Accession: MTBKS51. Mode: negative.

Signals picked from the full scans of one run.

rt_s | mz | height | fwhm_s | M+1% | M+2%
43 | 516.892 | 8.7e2 | 4 | 50 | 58
43 | 402.913 | 8.5e2 | 4 | 36 | 39
43 | 500.915 | 8.0e2 | 4 | - | -
43 | 502.914 | 6.1e2 | 3 | 42 | 30
43 | 174.953 | 5.8e2 | 6 | - | -
43 | 501.918 | 5.1e2 | 4 | - | -
43 | 418.892 | 4.3e2 | 5 | 23 | 23
43 | 630.874 | 4.1e2 | 4 | - | -
43 | 632.874 | 3.4e2 | 3 | - | -
43 | 646.852 | 3.4e2 | 4 | 50 | -
43 | 388.936 | 2.8e2 | 4 | 37 | -
43 | 631.877 | 2.7e2 | 4 | - | -
43 | 746.853 | 2.4e2 | 3 | 67 | -
43 | 289.939 | 2.4e2 | 5 | - | -
43 | 744.856 | 2.2e2 | 4 | - | -
43 | 776.813 | 2.1e2 | 4 | - | -
43 | 874.811 | 1.9e2 | 4 | 69 | 104
43 | 519.891 | 1.9e2 | 4 | - | -
43 | 745.853 | 1.8e2 | 3 | - | -
43 | 614.895 | 1.7e2 | 3 | - | -
43 | 633.869 | 1.6e2 | 2 | - | -
43 | 615.901 | 1.5e2 | 3 | - | -
43 | 860.837 | 1.4e2 | 3 | 72 | -
43 | 763.822 | 1.4e2 | 3 | - | -
43 | 991.783 | 1.1e2 | 3 | 88 | 43
43 | 792.782 | 1.1e2 | 4 | - | -
43 | 617.896 | 1.1e2 | 3 | - | -
43 | 859.835 | 1.1e2 | 3 | - | -
43 | 730.878 | 1.1e2 | 2 | - | -
43 | 731.877 | 8.2e1 | 3 | - | -
43 | 729.881 | 7.7e1 | 2 | - | -
44 | 274.956 | 6.4e2 | 5 | 21 | -
44 | 386.937 | 5.2e2 | 4 | - | -
44 | 760.831 | 2.8e2 | 4 | 74 | 88
44 | 387.939 | 2.5e2 | 4 | - | -
44 | 290.935 | 2.3e2 | 5 | - | -
44 | 548.850 | 1.8e2 | 4 | 31 | -
44 | 890.787 | 1.7e2 | 4 | 71 | 95
44 | 990.799 | 1.5e2 | 3 | - | -
44 | 1006.772 | 1.4e2 | 3 | - | -
44 | 764.823 | 1.1e2 | 4 | - | -
44 | 988.794 | 1.1e2 | 3 | 96 | -
44 | 434.871 | 1.1e2 | 4 | - | -
44 | 618.883 | 1.1e2 | 3 | - | -
44 | 1120.751 | 1.0e2 | 4 | 74 | -
44 | 974.813 | 9.1e1 | 3 | - | -
44 | 1118.742 | 8.5e1 | 3 | 96 | -
44 | 1234.736 | 8.3e1 | 3 | 100 | -
44 | 1250.709 | 8.1e1 | 3 | 87 | 57
44 | 650.844 | 7.8e1 | 3 | - | -
44 | 532.871 | 5.2e2 | 4 | 40 | 38
44 | 304.913 | 3.6e2 | 5 | - | -
44 | 662.827 | 2.1e2 | 4 | 41 | 37
44 | 520.890 | 1.5e2 | 2 | - | -
44 | 778.812 | 1.5e2 | 4 | - | -
44 | 1004.770 | 1.1e2 | 3 | 85 | -
44 | 1105.776 | 8.5e1 | 3 | - | -
45 | 114.986 | 4.3e2 | 7 | - | -
45 | 116.986 | 8.5e1 | 6 | - | -
45 | 272.953 | 1.7e3 | 5 | - | -
45 | 288.932 | 1.2e3 | 5 | - | -
45 | 273.959 | 6.0e2 | 5 | - | -
45 | 146.959 | 1.1e2 | 5 | - | -
45 | 115.988 | 8.8e1 | 6 | - | -
46 | 158.973 | 1.2e3 | 5 | - | -
46 | 159.979 | 2.7e2 | 6 | - | -
46 | 442.881 | 2.6e2 | 3 | - | -
46 | 160.977 | 2.6e2 | 6 | - | -
47 | 326.900 | 9.5e2 | 2 | - | -
47 | 410.860 | 6.7e2 | 2 | - | -
47 | 412.860 | 3.0e2 | 2 | - | -
47 | 258.916 | 2.6e2 | 2 | - | -
47 | 578.782 | 1.9e2 | 2 | - | -
47 | 342.879 | 1.8e2 | 2 | - | -
47 | 548.764 | 5.3e2 | 3 | - | -
47 | 632.725 | 3.9e2 | 2 | - | -
47 | 716.684 | 3.3e2 | 3 | - | -
47 | 800.644 | 3.3e2 | 2 | - | -
47 | 802.646 | 2.2e2 | 3 | - | -
47 | 466.802 | 2.2e2 | 3 | - | -
47 | 884.603 | 2.2e2 | 2 | - | -
47 | 364.869 | 9.4e1 | 3 | - | -
48 | 296.880 | 9.9e2 | 3 | - | -
48 | 380.841 | 7.6e2 | 3 | - | -
48 | 806.603 | 6.7e2 | 2 | - | -
48 | 464.803 | 4.9e2 | 3 | - | -
48 | 722.642 | 4.4e2 | 2 | - | -
48 | 212.920 | 4.1e2 | 3 | - | -
48 | 470.760 | 3.9e2 | 2 | - | -
48 | 298.882 | 2.8e2 | 3 | - | -
48 | 382.842 | 2.4e2 | 3 | - | -
48 | 550.763 | 2.4e2 | 3 | - | -
48 | 634.723 | 2.2e2 | 2 | - | -
48 | 112.985 | 2.1e2 | 3 | - | -
48 | 718.686 | 2.1e2 | 2 | - | -
48 | 1144.464 | 1.5e2 | 2 | - | -
48 | 128.957 | 2.7e3 | 3 | - | -
48 | 812.573 | 1.9e2 | 2 | - | -
49 | 333.058 | 2.3e2 | 4 | - | -
49 | 104.033 | 5.1e2 | 2 | - | -
